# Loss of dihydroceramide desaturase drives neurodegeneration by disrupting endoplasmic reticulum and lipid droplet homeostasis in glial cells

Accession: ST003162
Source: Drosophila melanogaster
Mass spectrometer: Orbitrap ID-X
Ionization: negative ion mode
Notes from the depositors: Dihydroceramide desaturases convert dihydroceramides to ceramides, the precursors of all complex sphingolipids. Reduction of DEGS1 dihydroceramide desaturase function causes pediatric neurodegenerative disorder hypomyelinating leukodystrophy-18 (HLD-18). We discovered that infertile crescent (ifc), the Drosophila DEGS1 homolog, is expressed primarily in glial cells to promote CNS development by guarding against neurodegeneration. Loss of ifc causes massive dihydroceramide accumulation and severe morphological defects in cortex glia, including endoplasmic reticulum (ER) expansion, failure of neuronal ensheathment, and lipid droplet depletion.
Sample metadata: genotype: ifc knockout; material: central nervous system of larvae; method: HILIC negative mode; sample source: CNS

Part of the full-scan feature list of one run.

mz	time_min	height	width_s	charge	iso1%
162.031	4.51	3.8e3	26	-	-
142.041	4.51	3.1e3	13	-	-
797.438	4.51	2.9e3	6	-	-
145.051	4.51	2.6e3	38	-	-
135.056	4.51	2.2e3	23	-	-
228.052	4.54	3.2e3	9	-	-
117.046	4.54	2.2e3	15	-	-
98.025	4.57	2.2e4	15	-	-
88.039	4.57	8.8e3	21	-	-
135.045	4.57	4.8e3	19	-	-
109.041	4.57	4.5e3	15	-	-
235.073	4.57	3.0e3	8	-	-
165.040	4.57	2.6e3	13	-	-
157.087	4.57	2.2e3	25	-	-
105.936	4.57	2.0e3	25	-	-
174.017	4.60	1.7e4	13	-	-
116.070	4.60	1.6e4	9	-	-
176.028	4.60	1.4e4	9	1	12
238.021	4.60	7.4e3	13	-	-
173.495	4.60	4.0e3	6	-	-
108.020	4.60	3.5e3	15	-	-
356.976	4.60	3.2e3	9	-	-
98.967	4.60	2.9e3	28	-	-
94.030	4.60	2.7e3	36	-	-
92.033	4.60	2.2e3	13	-	-
129.038	4.60	2.2e3	19	-	-
118.030	4.60	1.8e3	21	-	-
127.051	4.63	3.5e3	36	-	-
73.029	4.63	2.9e3	23	-	-
86.025	4.63	2.1e3	28	-	-
146.024	4.63	1.7e3	15	-	-
114.054	4.67	3.0e3	7	-	-
117.030	4.67	2.1e3	17	-	-
125.035	4.70	4.7e3	26	-	-
158.036	4.70	3.5e3	11	-	-
144.020	4.70	3.3e3	34	-	-
173.046	4.70	2.0e3	36	-	-
113.035	4.73	2.0e4	215	-	-
283.259	4.73	9.8e3	13	-	-
179.056	4.73	7.0e3	9	-	-
169.098	4.73	6.8e3	17	-	-
113.024	4.73	5.2e3	9	-	-
161.045	4.73	4.7e3	7	-	-
142.041	4.73	4.2e3	9	-	-
111.056	4.73	3.1e3	15	-	-
115.040	4.73	3.0e3	34	-	-
115.051	4.73	3.0e3	49	-	-
119.035	4.73	2.9e3	9	-	-
112.004	4.73	2.6e3	13	-	-
96.960	4.73	2.2e3	7	-	-
129.092	4.73	1.9e3	34	-	-
122.906	4.76	3.5e3	7	-	-
96.985	4.76	2.9e3	32	-	-
117.045	4.76	2.6e3	11	-	-
150.056	4.76	2.4e3	43	-	-
74.991	4.76	2.0e3	11	-	-
89.024	4.79	2.4e4	194	-	-
115.059	4.79	7.6e3	9	-	-
93.035	4.79	3.1e3	11	-	-
98.967	4.79	2.7e3	9	-	-
154.087	4.79	2.2e3	92	-	-
151.051	4.79	2.1e3	34	-	-
143.071	4.79	2.1e3	23	-	-
165.030	4.79	2.0e3	24	-	-
158.082	4.79	2.0e3	36	-	-
217.030	4.79	1.9e3	9	-	-
125.024	4.79	1.8e3	9	-	-
283.030	4.82	1.4e4	13	-	-
143.035	4.82	1.4e4	15	-	-
367.106	4.82	1.3e4	11	1	12
126.903	4.82	1.2e4	53	-	-
101.024	4.82	1.2e4	17	-	-
113.024	4.82	1.1e4	11	-	-
361.007	4.82	1.0e4	15	1	15
71.014	4.82	7.7e3	15	-	-
122.907	4.82	5.9e3	8	-	-
135.945	4.82	5.8e3	13	-	-
92.022	4.82	5.5e3	30	-	-
215.033	4.82	5.3e3	15	-	-
131.035	4.82	4.6e3	17	-	-
153.017	4.82	4.2e3	13	-	-
366.109	4.82	3.4e3	7	-	-
119.035	4.82	3.1e3	9	-	-
112.004	4.82	3.0e3	15	-	-
360.011	4.82	2.8e3	13	-	-
784.154	4.82	2.7e3	7	-	-
282.034	4.82	2.7e3	11	-	-
105.936	4.82	2.5e3	13	-	-
131.035	4.85	4.5e3	15	-	-
85.004	4.85	3.7e3	40	-	-
91.040	4.85	3.6e3	30	-	-
96.985	4.85	2.0e3	17	-	-
78.959	4.85	1.9e3	34	-	-
123.020	4.85	1.7e3	25	-	-
142.051	4.88	6.3e3	25	-	-
110.984	4.88	6.3e3	11	-	-
99.926	4.88	5.4e3	23	-	-
117.019	4.88	5.3e3	76	-	-
170.997	4.88	5.0e3	30	-	-
137.035	4.88	4.7e3	9	-	-
155.046	4.88	4.6e3	38	-	-
108.020	4.88	3.6e3	9	-	-
157.037	4.88	3.4e3	9	-	-
139.051	4.88	3.3e3	13	-	-
137.940	4.88	2.8e3	11	-	-
155.036	4.88	2.5e3	60	-	-
103.015	4.88	2.3e3	62	-	-
209.030	4.88	2.3e3	19	-	-
115.076	4.88	2.0e3	8	-	-
195.051	4.92	1.4e4	15	-	-
168.050	4.92	4.3e3	19	-	-
130.051	4.92	4.3e3	26	-	-
133.052	4.92	2.1e3	19	-	-
158.047	4.92	1.8e3	21	-	-
77.014	4.95	1.7e3	25	-	-
110.985	4.98	1.9e4	10	-	-
78.959	4.98	7.5e3	11	-	-
325.185	4.98	4.3e3	30	-	-
132.057	4.98	3.4e3	34	-	-
156.041	4.98	3.3e3	17	-	-
162.031	4.98	3.3e3	17	-	-
127.051	4.98	3.2e3	11	-	-
282.084	4.98	3.1e3	9	-	-
171.139	4.98	3.0e3	25	-	-
136.040	4.98	2.9e3	30	-	-
93.034	4.98	2.9e3	8	-	-
180.077	4.98	2.8e3	8	-	-
272.883	4.98	2.6e3	17	-	-
153.030	4.98	2.5e3	30	-	-
122.025	4.98	2.4e3	15	-	-
174.041	4.98	2.1e3	28	-	-
117.030	4.98	1.8e3	30	-	-
194.903	4.98	1.7e3	36	-	-
90.010	5.01	2.1e4	272	-	-
157.052	5.01	1.3e4	38	-	-
198.954	5.01	9.5e3	34	-	-
138.031	5.01	9.0e3	74	-	-
132.020	5.01	7.1e3	38	-	-
157.123	5.01	6.7e3	32	-	-
258.921	5.01	6.5e3	34	-	-
136.051	5.01	6.4e3	57	-	-
141.030	5.01	6.3e3	38	-	-
96.009	5.01	5.9e3	74	-	-
133.041	5.01	5.9e3	89	-	-
154.026	5.01	5.1e3	15	-	-
125.035	5.01	5.0e3	10	-	-
135.045	5.01	5.0e3	21	-	-
94.013	5.01	4.8e3	74	-	-
171.067	5.01	4.8e3	143	-	-
120.057	5.01	4.8e3	25	-	-
144.057	5.01	4.1e3	46	-	-
144.975	5.01	4.1e3	45	-	-
336.899	5.01	4.0e3	21	-	-
98.967	5.01	3.9e3	11	-	-
181.052	5.01	3.9e3	72	-	-
129.056	5.01	3.8e3	51	-	-
158.036	5.01	3.4e3	13	-	-
111.056	5.01	3.4e3	28	-	-
100.040	5.01	3.3e3	51	-	-
123.056	5.01	3.1e3	32	-	-
73.029	5.01	3.0e3	15	-	-
160.025	5.01	2.9e3	38	-	-
117.929	5.01	2.8e3	21	-	-
195.906	5.01	2.6e3	36	-	-
135.056	5.01	2.6e3	13	-	-
110.036	5.01	2.6e3	57	-	-
306.076	5.01	2.5e3	32	-	-
176.046	5.01	2.5e3	26	-	-
347.103	5.01	2.3e3	10	-	-
259.094	5.01	2.2e3	9	-	-
220.936	5.01	2.2e3	40	-	-
145.050	5.01	2.2e3	38	-	-
131.046	5.01	2.2e3	34	-	-
151.051	5.01	2.1e3	65	-	-
115.076	5.01	2.1e3	13	-	-
185.082	5.01	1.9e3	30	-	-
74.991	5.01	1.9e3	23	-	-
84.009	5.01	1.8e3	29	-	-
276.932	5.04	7.7e3	34	-	-
122.036	5.04	3.1e3	96	-	-
105.936	5.04	3.0e3	13	-	-
117.046	5.04	2.7e3	55	-	-
180.064	5.07	1.3e4	8	-	-
82.041	5.07	2.1e3	34	-	-
117.056	5.07	1.8e3	29	-	-
202.048	5.11	1.7e4	9	-	-
169.098	5.11	6.4e3	15	-	-
391.155	5.11	5.7e3	9	-	-
159.031	5.11	5.4e3	8	-	-
110.025	5.11	4.3e3	25	-	-
154.026	5.11	4.0e3	10	-	-
93.035	5.11	3.3e3	8	-	-
112.040	5.11	3.1e3	27	-	-
81.046	5.11	3.0e3	19	-	-
119.050	5.11	3.0e3	9	-	-
163.040	5.11	2.6e3	8	-	-
127.897	5.11	2.6e3	64	-	-
96.985	5.11	2.2e3	23	-	-
135.056	5.11	2.1e3	25	-	-
86.025	5.11	2.0e3	17	-	-
134.061	5.11	1.9e3	78	-	-
245.078	5.14	7.5e3	11	-	-
139.051	5.14	3.6e3	36	-	-
164.072	5.14	2.8e3	19	-	-
187.108	5.14	2.1e3	6	-	-
157.087	5.14	2.0e3	53	-	-
135.020	5.14	2.0e3	53	-	-
97.040	5.17	6.8e3	36	-	-
142.051	5.17	4.7e3	11	-	-
143.035	5.17	4.0e3	25	-	-
124.040	5.17	3.2e3	62	-	-
298.914	5.17	2.4e3	32	-	-
177.040	5.17	1.9e3	10	-	-
98.025	5.20	2.2e4	13	1	5
111.020	5.20	6.3e3	61	-	-
132.929	5.20	4.7e3	15	-	-
137.940	5.20	4.6e3	19	-	-
158.036	5.20	3.9e3	55	-	-
118.041	5.20	3.7e3	15	-	-
115.051	5.20	3.4e3	21	-	-
158.047	5.20	2.4e3	23	-	-
107.050	5.20	2.0e3	47	-	-
134.036	5.20	2.0e3	13	-	-
132.030	5.20	1.8e3	9	-	-
161.045	5.23	6.2e3	8	-	-
159.031	5.23	4.4e3	8	-	-
100.040	5.23	2.5e3	19	-	-
112.004	5.23	2.5e3	19	-	-
146.025	5.23	2.2e3	32	-	-
197.958	5.23	2.2e3	29	-	-
143.071	5.23	1.9e3	11	-	-
371.137	5.26	1.1e4	9	-	-
112.052	5.26	8.2e3	64	-	-
320.092	5.26	4.3e3	11	-	-
142.041	5.26	4.1e3	36	-	-
130.051	5.26	3.8e3	13	-	-
115.040	5.26	3.8e3	17	-	-
207.068	5.26	3.6e3	11	-	-
99.926	5.26	3.4e3	11	-	-
94.030	5.26	2.9e3	13	-	-
224.078	5.26	2.5e3	8	-	-
86.025	5.26	2.2e3	11	-	-
352.065	5.26	2.0e3	57	-	-
104.035	5.26	1.8e3	19	-	-
155.036	5.26	1.7e3	19	-	-
74.025	5.30	2.3e4	25	-	-
285.046	5.30	1.9e4	9	-	-
363.023	5.30	1.3e4	11	-	-
244.068	5.30	1.3e4	9	-	-
217.049	5.30	1.1e4	11	-	-
134.894	5.30	1.0e4	11	-	-
203.054	5.30	7.5e3	11	-	-
163.061	5.30	6.6e3	9	-	-
169.098	5.30	5.6e3	11	-	-
170.997	5.30	5.4e3	31	-	-
174.957	5.30	4.5e3	70	-	-
284.049	5.30	4.3e3	9	-	-
155.046	5.30	4.2e3	17	-	-
108.020	5.30	3.8e3	17	-	-
144.020	5.30	3.6e3	15	-	-
174.041	5.30	3.3e3	21	-	-
129.056	5.30	3.1e3	8	-	-
392.159	5.30	3.0e3	13	-	-
362.027	5.30	3.0e3	11	-	-
101.061	5.30	2.7e3	21	-	-
96.960	5.30	2.5e3	17	-	-
136.891	5.30	2.1e3	15	-	-
123.020	5.30	2.0e3	15	-	-
205.160	5.30	2.0e3	68	-	-
169.052	5.30	1.8e3	11	-	-
98.044	5.30	1.8e3	30	-	-
135.945	5.33	1.7e4	53	-	-
350.049	5.33	1.7e4	9	-	-
195.811	5.33	1.4e4	13	-	-
134.047	5.33	1.2e4	62	-	-
161.045	5.33	7.7e3	21	-	-
154.026	5.33	4.1e3	13	-	-
132.057	5.33	3.4e3	11	-	-
85.004	5.33	2.9e3	11	-	-
73.029	5.33	2.9e3	9	-	-
212.835	5.33	2.6e3	53	-	-
122.025	5.33	2.4e3	15	-	-
134.036	5.33	2.2e3	19	-	-
129.039	5.33	2.2e3	38	-	-
171.139	5.33	2.1e3	21	-	-
99.045	5.33	1.8e3	13	-	-
283.259	5.36	8.6e3	34	-	-
137.940	5.36	6.4e3	36	-	-
109.041	5.36	4.8e3	59	-	-
132.030	5.36	2.3e3	11	-	-
113.024	5.36	2.3e3	11	-	-
112.040	5.36	2.2e3	13	-	-
74.991	5.36	1.9e3	11	-	-
197.808	5.42	2.3e4	13	-	-
81.046	5.42	3.0e3	13	-	-
164.072	5.42	2.8e3	8	-	-
153.030	5.42	2.6e3	11	-	-
105.046	5.42	2.4e3	8	-	-
103.015	5.42	2.1e3	13	-	-
125.005	5.42	2.1e3	10	-	-
159.067	5.42	1.8e3	46	-	-
119.035	5.42	1.7e3	15	-	-
134.895	5.46	1.5e4	8	-	-
136.892	5.46	3.9e3	6	-	-
164.000	5.46	3.4e3	11	-	-
142.041	5.46	3.4e3	13	-	-
71.014	5.46	2.8e3	13	-	-
73.029	5.46	2.4e3	17	-	-
401.947	5.46	2.3e3	10	-	-
158.047	5.46	1.9e3	17	-	-
271.004	5.49	1.4e4	10	-	-
249.022	5.49	1.3e4	10	-	-
335.095	5.49	7.1e3	11	-	-
79.957	5.49	3.8e3	10	-	-
99.926	5.49	3.5e3	36	-	-
297.973	5.49	3.3e3	13	-	-
304.071	5.49	2.9e3	8	-	-
132.057	5.49	2.6e3	21	-	-
123.056	5.49	2.6e3	21	-	-
106.981	5.49	2.2e3	10	-	-
101.061	5.49	2.0e3	10	-	-
99.019	5.52	8.0e3	40	-	-
144.975	5.52	3.4e3	10	-	-
86.025	5.52	2.3e3	15	-	-
119.035	5.52	1.8e3	10	-	-
135.045	5.55	5.5e3	17	-	-
169.098	5.55	4.3e3	29	-	-
155.046	5.55	4.3e3	8	-	-
168.050	5.55	3.4e3	15	-	-
145.050	5.55	3.3e3	32	-	-
136.040	5.55	2.6e3	34	-	-
144.020	5.55	2.5e3	15	-	-
85.004	5.55	2.4e3	11	-	-
99.045	5.55	2.1e3	11	-	-
215.033	5.55	1.9e3	15	-	-
118.050	5.58	1.3e4	6	-	-
159.031	5.58	6.8e3	23	-	-
111.056	5.58	3.7e3	30	-	-
129.056	5.58	3.3e3	15	-	-
98.967	5.58	2.7e3	10	-	-
100.040	5.58	2.6e3	19	-	-
112.004	5.58	2.6e3	25	-	-
102.020	5.61	5.0e3	55	-	-
110.025	5.61	3.3e3	11	-	-
292.017	5.61	3.0e3	8	-	-
298.115	5.61	2.5e3	11	-	-
107.934	5.61	2.0e3	51	-	-
145.050	5.65	4.8e3	15	-	-
154.026	5.65	4.1e3	28	-	-
108.020	5.65	3.4e3	10	-	-
85.004	5.65	2.7e3	13	-	-
94.030	5.65	2.4e3	21	-	-
103.015	5.65	2.2e3	13	-	-
235.954	5.68	1.0e4	19	-	-
141.030	5.68	6.1e3	38	-	-
174.041	5.68	4.0e3	21	-	-
336.899	5.68	3.0e3	17	-	-
112.040	5.68	2.8e3	32	-	-
171.102	5.68	2.3e3	19	-	-
122.025	5.68	2.3e3	19	-	-
249.055	5.68	2.1e3	10	-	-
155.947	5.68	2.1e3	17	-	-
172.958	5.71	2.1e4	17	-	-
154.947	5.71	2.0e4	15	-	-
76.970	5.71	1.5e4	28	-	-
96.977	5.71	1.0e4	34	-	-
159.031	5.71	6.9e3	8	-	-
368.038	5.71	5.4e3	9	-	-
155.046	5.71	4.9e3	19	-	-
125.036	5.71	4.8e3	42	-	-
232.925	5.71	4.2e3	19	-	-
144.975	5.71	4.0e3	11	-	-
137.035	5.71	3.9e3	9	-	-
96.976	5.71	3.3e3	34	-	-
115.051	5.71	3.0e3	21	-	-
171.139	5.71	2.9e3	11	-	-
115.040	5.71	2.8e3	23	-	-
132.030	5.71	2.8e3	17	-	-
98.967	5.71	2.6e3	17	-	-
127.897	5.71	2.6e3	64	-	-
361.007	5.71	2.5e3	23	-	-
153.030	5.71	2.4e3	19	-	-
105.046	5.71	2.4e3	30	-	-
131.046	5.71	2.3e3	28	-	-
154.062	5.71	2.3e3	13	-	-
96.985	5.71	2.3e3	25	-	-
526.120	5.71	2.1e3	8	-	-
195.906	5.71	2.1e3	19	-	-
107.050	5.71	1.8e3	21	-	-
160.015	5.71	1.8e3	78	-	-
173.957	5.71	1.8e3	25	-	-
179.056	5.74	6.7e3	11	-	-
157.123	5.74	5.8e3	38	-	-
170.997	5.74	4.9e3	21	-	-
132.929	5.74	3.7e3	27	-	-
101.061	5.74	2.0e3	32	-	-
110.036	5.74	1.9e3	34	-	-
283.030	5.74	1.9e3	17	-	-
242.052	5.77	8.8e3	25	-	-
143.035	5.77	6.8e3	30	-	-
